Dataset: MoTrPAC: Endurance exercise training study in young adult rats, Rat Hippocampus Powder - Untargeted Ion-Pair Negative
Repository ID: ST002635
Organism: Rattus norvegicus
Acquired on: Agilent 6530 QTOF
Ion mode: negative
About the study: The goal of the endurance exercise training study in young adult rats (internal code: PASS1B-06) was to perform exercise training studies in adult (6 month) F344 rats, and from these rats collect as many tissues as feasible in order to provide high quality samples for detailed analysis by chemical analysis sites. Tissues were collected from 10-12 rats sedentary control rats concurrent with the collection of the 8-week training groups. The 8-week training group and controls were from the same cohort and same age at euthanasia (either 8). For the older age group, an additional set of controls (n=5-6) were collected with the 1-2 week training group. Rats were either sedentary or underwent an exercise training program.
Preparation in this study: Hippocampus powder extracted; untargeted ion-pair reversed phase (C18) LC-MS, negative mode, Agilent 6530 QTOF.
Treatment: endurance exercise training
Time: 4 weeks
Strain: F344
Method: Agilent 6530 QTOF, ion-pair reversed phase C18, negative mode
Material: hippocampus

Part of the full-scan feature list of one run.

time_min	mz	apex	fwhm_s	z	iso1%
7.30	61.989	3.2e3	9	-	-
7.30	1023.101	2.5e3	8	-	-
7.30	1029.114	2.2e3	5	-	-
7.30	1105.106	2.0e3	10	-	-
7.30	1127.094	1.7e3	6	1	62
7.30	132.924	1.3e3	6	-	-
7.30	1141.109	1.1e3	9	-	-
7.32	611.146	1.2e3	17	-	-
7.32	404.047	9.3e2	11	-	-
7.33	667.079	4.2e3	6	1	23
7.33	968.145	1.7e3	5	-	-
7.33	426.028	1.5e3	10	-	-
7.33	629.129	1.3e3	6	-	-
7.33	905.124	1.2e3	6	-	-
7.33	990.129	1.2e3	5	-	-
7.33	420.017	9.3e2	9	-	-
7.35	604.056	3.8e3	6	1	19
7.35	927.107	2.5e3	6	1	27
7.35	502.015	2.0e3	6	-	-
7.35	949.089	1.7e3	5	-	-
7.35	508.032	1.5e3	11	-	-
7.35	864.089	1.3e3	6	-	-
7.35	765.052	1.3e3	6	-	-
7.35	724.013	1.2e3	8	-	-
7.35	702.032	1.2e3	10	-	-
7.35	1012.112	1.1e3	4	-	-
7.37	519.053	2.0e3	9	-	-
7.37	358.948	1.1e3	12	-	-
7.37	584.020	1.1e3	8	-	-
7.37	886.065	9.9e2	6	-	-
7.37	787.033	9.1e2	5	-	-
7.38	259.023	2.0e3	11	-	-
7.38	173.009	1.4e3	5	-	-
7.38	580.990	1.3e3	7	-	-
7.38	609.011	9.2e2	11	-	-
7.40	422.998	1.4e3	11	-	-
7.40	602.998	9.8e2	7	-	-
7.43	700.117	1.8e3	7	1	51
7.43	552.063	1.2e3	11	-	-
7.45	116.929	2.9e3	11	-	-
7.47	425.000	9.8e2	7	-	-
7.47	548.991	9.2e2	13	-	-
7.48	187.982	1.4e3	11	-	-
7.50	600.971	1.4e3	7	-	-
7.50	601.107	1.1e3	5	-	-
7.52	733.009	1.4e3	6	-	-
7.52	584.991	1.2e3	23	-	-
7.52	859.005	9.5e2	4	-	-
7.53	1024.006	3.6e3	6	1	32
7.53	459.030	3.5e3	7	-	-
7.53	229.011	2.9e3	7	-	-
7.53	103.004	2.5e3	8	-	-
7.53	607.000	1.9e3	9	-	-
7.53	281.081	1.7e3	11	-	-
7.53	602.108	1.5e3	7	-	-
7.53	476.104	1.5e3	5	-	-
7.53	985.014	1.2e3	4	-	-
7.55	350.109	2.1e3	8	-	-
7.55	580.127	1.8e3	7	-	-
7.55	550.110	1.6e3	5	-	-
7.55	466.986	1.2e3	8	-	-
7.57	497.000	1.4e3	14	-	-
7.57	484.083	1.4e3	6	-	-
7.57	572.093	1.3e3	4	-	-
7.57	87.010	9.6e2	11	-	-
7.57	726.977	9.4e2	5	-	-
7.58	490.987	9.7e2	6	-	-
7.60	511.020	1.5e3	23	-	-
7.60	572.990	1.2e3	10	-	-
7.60	498.985	1.0e3	34	-	-
7.62	221.030	1.5e3	6	-	-
7.62	59.015	1.3e3	10	-	-
7.63	130.945	3.6e3	14	-	-
7.63	463.012	1.4e3	14	-	-
7.63	454.173	9.9e2	15	-	-
7.63	1052.950	9.1e2	46	-	-
7.65	598.957	1.4e3	7	-	-
7.65	217.004	1.3e3	13	-	-
7.65	579.007	1.0e3	8	-	-
7.67	505.000	2.4e3	10	-	-
7.68	1051.948	1.7e3	44	-	-
7.68	489.038	1.5e3	24	-	-
7.68	498.052	1.5e3	8	-	-
7.68	214.182	1.4e3	14	-	-
7.68	587.004	1.3e3	7	-	-
7.68	480.984	1.3e3	10	-	-
7.68	422.997	1.2e3	12	-	-
7.68	115.921	1.1e3	7	-	-
7.68	536.178	9.0e2	5	-	-
7.70	400.080	3.5e3	6	-	-
7.70	660.111	3.3e3	8	1	37
7.70	482.081	2.2e3	5	-	-
7.70	608.117	1.9e3	5	-	-
7.70	682.089	1.8e3	6	-	-
7.70	132.924	1.6e3	8	-	-
7.70	726.101	1.5e3	6	-	-
7.70	463.072	1.4e3	7	-	-
7.70	779.181	9.6e2	6	-	-
7.72	682.138	2.5e3	6	1	35
7.72	603.001	2.3e3	9	-	-
7.72	527.013	2.0e3	12	-	-
7.72	564.084	1.8e3	7	-	-
7.72	986.131	1.5e3	5	-	-
7.72	577.013	1.1e3	9	-	-
7.72	571.020	9.1e2	8	-	-
7.73	607.026	2.9e3	8	1	30
7.73	520.997	2.0e3	13	-	-
7.73	303.033	1.7e3	9	-	-
7.73	629.007	1.7e3	4	-	-
7.73	548.097	1.7e3	8	-	-
7.73	511.229	1.3e3	6	-	-
7.73	942.121	1.1e3	7	-	-
7.73	629.050	1.1e3	10	-	-
7.73	651.036	1.1e3	8	-	-
7.73	704.996	1.0e3	8	-	-
7.73	660.988	9.2e2	11	-	-
7.73	356.991	9.1e2	8	-	-
7.75	563.060	2.5e3	6	-	-
7.75	445.010	2.3e3	10	-	-
7.75	867.056	2.0e3	7	-	-
7.75	889.037	1.7e3	7	-	-
7.75	496.191	1.4e3	12	-	-
7.75	423.025	1.3e3	17	-	-
7.75	473.148	1.0e3	8	-	-
7.75	1171.046	9.2e2	4	-	-
7.75	578.193	8.9e2	14	-	-
7.77	429.021	2.7e3	7	-	-
7.77	617.020	1.3e3	9	-	-
7.77	467.051	9.2e2	6	-	-
7.78	541.034	4.3e3	8	1	19
7.78	451.003	2.6e3	7	-	-
7.78	438.994	2.6e3	10	-	-
7.78	363.008	2.1e3	10	-	-
7.78	823.045	2.1e3	7	-	-
7.78	563.015	1.8e3	8	-	-
7.78	711.029	1.7e3	5	-	-
7.78	801.064	1.6e3	6	-	-
7.78	733.013	1.5e3	4	-	-
7.78	358.947	1.3e3	10	-	-
7.78	943.004	1.1e3	5	-	-
7.80	1015.025	1.2e3	4	-	-
7.82	621.002	1.0e3	9	-	-
7.82	338.990	9.4e2	6	-	-
7.83	865.069	1.5e3	5	-	-
7.83	627.068	1.5e3	3	-	-
7.83	168.991	1.4e3	9	-	-
7.83	887.053	1.4e3	6	-	-
7.83	627.022	1.1e3	7	-	-
7.83	702.136	1.1e3	5	-	-
7.85	268.916	3.3e3	10	-	-
7.85	775.037	2.7e3	6	-	-
7.85	797.019	2.5e3	5	-	-
7.85	1099.073	1.4e3	4	-	-
7.85	988.993	1.3e3	5	-	-
7.85	1079.030	9.4e2	5	-	-
7.87	420.998	4.1e3	8	-	-
7.87	1053.006	1.5e3	10	-	-
7.87	706.990	1.4e3	8	-	-
7.87	690.019	1.3e3	7	-	-
7.87	536.989	1.3e3	8	-	-
7.87	967.021	1.1e3	8	-	-
7.87	907.091	1.0e3	5	-	-
7.87	945.033	9.8e2	5	-	-
7.88	691.028	4.0e3	6	1	29
7.88	1185.059	3.9e3	6	1	37
7.88	685.014	2.3e3	6	-	-
7.88	449.058	2.3e3	7	-	-
7.88	1031.029	2.2e3	7	-	-
7.88	767.022	2.2e3	6	-	-
7.88	511.038	1.8e3	6	-	-
7.88	427.013	1.7e3	6	-	-
7.88	713.014	1.5e3	7	-	-
7.88	946.009	1.3e3	7	-	-
7.88	958.999	1.3e3	6	-	-
7.88	606.984	1.1e3	8	-	-
7.88	1036.034	1.1e3	7	-	-
7.88	442.982	1.0e3	12	-	-
7.90	1163.079	3.7e3	5	1	32
7.90	1009.047	2.6e3	6	-	-
7.90	1100.045	2.3e3	6	-	-
7.90	1113.039	2.3e3	5	1	39
7.90	423.971	1.9e3	6	-	-
7.90	599.986	1.9e3	7	-	-
7.90	553.048	1.7e3	7	-	-
7.90	1135.023	1.5e3	5	-	-
7.90	1037.047	1.5e3	5	-	-
7.90	748.005	1.5e3	5	-	-
7.90	1094.022	1.5e3	9	-	-
7.90	405.031	1.4e3	7	-	-
7.90	1012.055	1.3e3	6	-	-
7.90	486.963	1.2e3	6	-	-
7.90	745.032	1.2e3	5	-	-
7.90	552.950	9.0e2	15	-	-
7.92	789.004	2.1e3	6	1	41
7.92	509.017	1.9e3	8	-	-
7.92	524.985	1.6e3	8	-	-
7.92	503.001	1.6e3	8	-	-
7.92	429.988	1.5e3	7	-	-
7.92	481.016	1.5e3	9	-	-
7.92	768.970	1.3e3	5	-	-
7.92	769.989	1.2e3	7	1	64
7.92	560.196	1.2e3	9	-	-
7.92	530.995	1.0e3	10	-	-
7.93	492.983	1.6e3	6	-	-
7.93	542.958	9.8e2	8	-	-
7.95	1054.081	1.5e3	5	-	-
7.95	923.981	8.9e2	12	-	-
7.97	693.010	4.1e3	5	-	-
7.97	1054.008	1.5e3	8	-	-
7.97	1010.052	1.5e3	8	-	-
7.98	708.018	3.7e3	6	-	-
7.98	1078.023	2.6e3	4	-	-
7.98	1057.049	2.0e3	6	-	-
8.00	832.009	4.2e3	4	1	39
8.00	1124.013	2.2e3	6	-	-
8.00	749.042	1.5e3	6	-	-
8.00	1091.087	9.6e2	9	-	-
8.00	1070.057	8.9e2	4	-	-
8.05	754.062	2.6e3	5	-	-
8.05	797.131	2.4e3	4	-	-
8.05	1091.650	2.3e3	4	-	-
8.05	1126.114	2.3e3	5	1	28
8.05	1084.146	2.2e3	5	-	-
8.05	917.628	1.7e3	4	-	-
8.05	1104.121	1.7e3	4	-	-
8.05	1065.654	1.6e3	4	-	-
8.05	826.048	1.5e3	6	1	40
8.05	445.015	1.4e3	5	-	-
8.05	1196.079	1.4e3	7	1	59
8.05	1125.105	1.3e3	6	-	-
8.05	1193.112	1.1e3	4	-	-
8.05	446.966	1.0e3	6	-	-
8.05	1100.145	1.0e3	4	-	-
8.05	796.032	9.7e2	5	-	-
8.05	1129.084	9.7e2	6	-	-
8.07	1139.100	3.0e3	6	1	45
8.07	1119.124	2.5e3	6	-	-
8.07	532.049	1.8e3	5	-	-
8.07	852.037	1.5e3	6	-	-
8.07	718.071	1.4e3	5	-	-
8.07	1154.110	1.4e3	6	-	-
8.07	460.021	1.3e3	6	-	-
8.07	734.083	1.2e3	9	-	-
8.07	845.065	1.2e3	7	-	-
8.07	802.046	1.1e3	7	-	-
8.07	1056.113	1.0e3	6	-	-
8.07	1071.127	9.8e2	8	1	71
8.07	830.055	9.7e2	8	-	-
8.07	785.038	9.7e2	9	-	-
8.08	769.072	3.3e3	6	-	-
8.08	833.064	2.1e3	8	1	39
8.08	811.041	2.0e3	8	-	-
8.08	848.034	1.4e3	9	-	-
8.08	466.035	1.3e3	6	-	-
8.08	854.046	1.1e3	6	-	-
8.08	482.007	9.1e2	5	-	-
8.10	763.061	1.6e3	6	-	-
8.10	867.048	1.5e3	7	-	-
8.10	902.035	1.3e3	6	-	-
8.10	911.028	9.9e2	5	-	-
8.12	1062.021	3.8e3	4	-	-
8.12	957.967	2.9e3	4	-	-
8.12	1064.994	2.1e3	6	-	-
8.12	805.990	2.0e3	5	-	-
8.12	1053.946	1.8e3	3	-	-
8.12	996.008	1.7e3	7	-	-
8.12	917.050	1.6e3	8	-	-
8.12	463.010	1.2e3	22	-	-
8.12	1002.020	1.1e3	6	-	-
8.17	699.075	1.9e3	7	-	-
8.20	721.056	1.6e3	8	-	-
8.20	706.043	1.1e3	6	-	-
8.20	505.000	1.0e3	21	-	-
8.22	554.204	1.2e3	6	-	-
8.23	161.913	9.6e2	13	-	-
8.23	422.999	9.1e2	13	-	-
8.33	61.989	3.9e3	15	-	-
8.33	638.976	9.4e2	4	-	-
8.35	658.262	9.3e2	11	-	-
8.35	611.144	9.0e2	24	1	61
8.37	434.072	2.1e3	6	1	29
8.40	116.928	1.0e3	12	-	-
8.42	263.023	1.5e3	4	-	-
8.48	606.086	4.0e3	16	-	-
8.48	1081.638	2.9e3	10	-	-
8.48	731.080	2.7e3	15	1	28
8.48	900.128	2.0e3	4	-	-
8.48	710.119	1.6e3	15	-	-
8.48	795.059	1.0e3	4	-	-
8.50	888.631	3.4e3	10	2	73
8.50	1160.138	3.0e3	11	-	-
8.50	1074.158	2.8e3	4	-	-
8.50	1071.152	2.3e3	8	-	-
8.50	738.085	2.1e3	14	-	-
8.50	63.401	1.9e3	6	-	-
8.50	63.616	1.7e3	7	-	-
8.50	62.385	1.7e3	7	-	-
8.50	61.537	1.5e3	8	-	-
8.50	461.996	1.4e3	14	-	-
8.50	718.109	1.4e3	11	-	-
8.50	897.117	1.3e3	11	-	-
8.50	1140.104	1.1e3	8	-	-
8.50	1054.200	1.0e3	5	-	-
8.51	61.617	2.5e3	7	-	-
8.51	102.173	1.8e3	5	-	-
8.51	60.864	1.5e3	5	-	-
8.51	126.685	1.5e3	4	-	-
8.51	90.767	1.3e3	7	-	-
8.51	60.905	1.2e3	4	-	-
8.51	126.473	1.1e3	6	-	-
8.51	62.015	1.1e3	5	-	-
8.51	537.080	9.9e2	6	-	-
8.53	59.880	4.3e3	5	-	-
8.53	60.010	4.1e3	5	-	-
8.53	60.117	3.7e3	5	-	-
8.53	79.267	3.5e3	5	-	-
8.53	61.062	3.4e3	7	-	-
8.53	1056.186	3.4e3	8	-	-
8.53	61.115	3.2e3	6	-	-
8.53	124.245	3.2e3	5	-	-
8.53	60.065	3.0e3	5	-	-
8.53	61.168	2.9e3	5	-	-
8.53	79.209	2.8e3	5	-	-
8.53	59.853	2.6e3	5	-	-
8.53	80.565	2.4e3	7	-	-
8.53	61.221	2.4e3	7	-	-
8.53	124.310	2.2e3	4	-	-
8.53	79.385	2.2e3	5	-	-
8.53	78.961	2.2e3	8	-	-
8.53	89.836	2.2e3	6	-	-
8.53	124.459	2.1e3	4	-	-
8.53	100.809	2.0e3	4	-	-
8.53	124.349	1.8e3	4	-	-
8.53	1013.162	1.7e3	8	-	-
8.53	100.678	1.7e3	6	-	-
8.53	80.446	1.7e3	6	-	-
8.53	79.149	1.7e3	4	-	-
8.53	60.826	1.7e3	5	-	-
8.53	80.684	1.7e3	5	-	-
8.53	558.064	1.6e3	9	-	-
8.53	100.873	1.6e3	4	-	-
8.53	107.579	1.6e3	5	-	-
8.53	90.815	1.5e3	4	-	-
8.53	707.138	1.3e3	8	-	-
8.53	628.089	1.3e3	6	-	-
8.53	61.656	1.3e3	4	-	-
8.53	80.743	1.3e3	5	-	-
8.53	100.937	1.3e3	6	-	-
8.53	125.516	1.2e3	5	-	-
8.53	100.613	1.2e3	4	-	-
8.53	107.632	1.2e3	5	-	-
8.53	443.986	1.1e3	7	-	-
8.53	126.577	1.1e3	6	-	-
8.53	76.085	1.0e3	5	-	-
8.53	144.412	9.9e2	4	-	-
8.53	102.042	9.8e2	5	-	-
8.55	60.038	4.0e3	5	-	-
8.55	59.802	3.5e3	7	-	-
8.55	89.744	2.7e3	6	-	-
8.55	793.044	2.4e3	11	-	-
8.55	61.856	2.0e3	8	-	-
8.55	102.237	1.7e3	5	-	-
8.55	91.842	1.5e3	5	-	-
8.55	1077.181	1.4e3	10	-	-
8.55	60.746	1.3e3	7	-	-
8.55	64.745	1.2e3	8	-	-
8.55	127.500	1.1e3	4	-	-
8.55	103.676	1.1e3	6	-	-
8.55	51.300	9.5e2	5	-	-
8.55	91.605	9.4e2	5	-	-
8.56	63.454	3.3e3	8	-	-
8.56	61.696	2.9e3	7	-	-
8.56	1059.157	2.7e3	8	2	80
8.56	62.334	2.5e3	8	-	-
8.56	61.776	2.0e3	7	-	-
8.56	91.888	1.6e3	6	-	-
8.56	666.102	1.6e3	10	-	-
8.56	125.728	1.6e3	5	-	-
8.56	63.293	1.6e3	7	-	-
8.56	62.175	1.5e3	7	-	-
8.56	749.039	1.4e3	11	-	-
8.56	63.534	1.3e3	7	-	-
8.56	103.546	1.3e3	7	-	-
8.56	809.060	1.2e3	10	-	-
8.56	62.440	1.1e3	4	-	-
8.56	218.104	1.1e3	5	-	-
8.56	751.037	9.2e2	10	-	-
8.58	1079.137	4.1e3	13	1	44
8.58	1065.171	4.0e3	11	-	-
8.58	1096.101	3.4e3	11	1	48
8.58	1070.149	3.0e3	10	2	109
8.58	1161.142	1.7e3	7	-	-
8.58	896.616	1.7e3	10	-	-
8.58	63.506	1.5e3	7	-	-
8.58	81.930	1.5e3	7	-	-
8.58	83.251	1.5e3	7	-	-
8.58	576.074	1.3e3	10	-	-
8.58	52.853	1.3e3	8	-	-
8.58	52.928	1.3e3	8	-	-
8.58	884.283	1.3e3	11	-	-
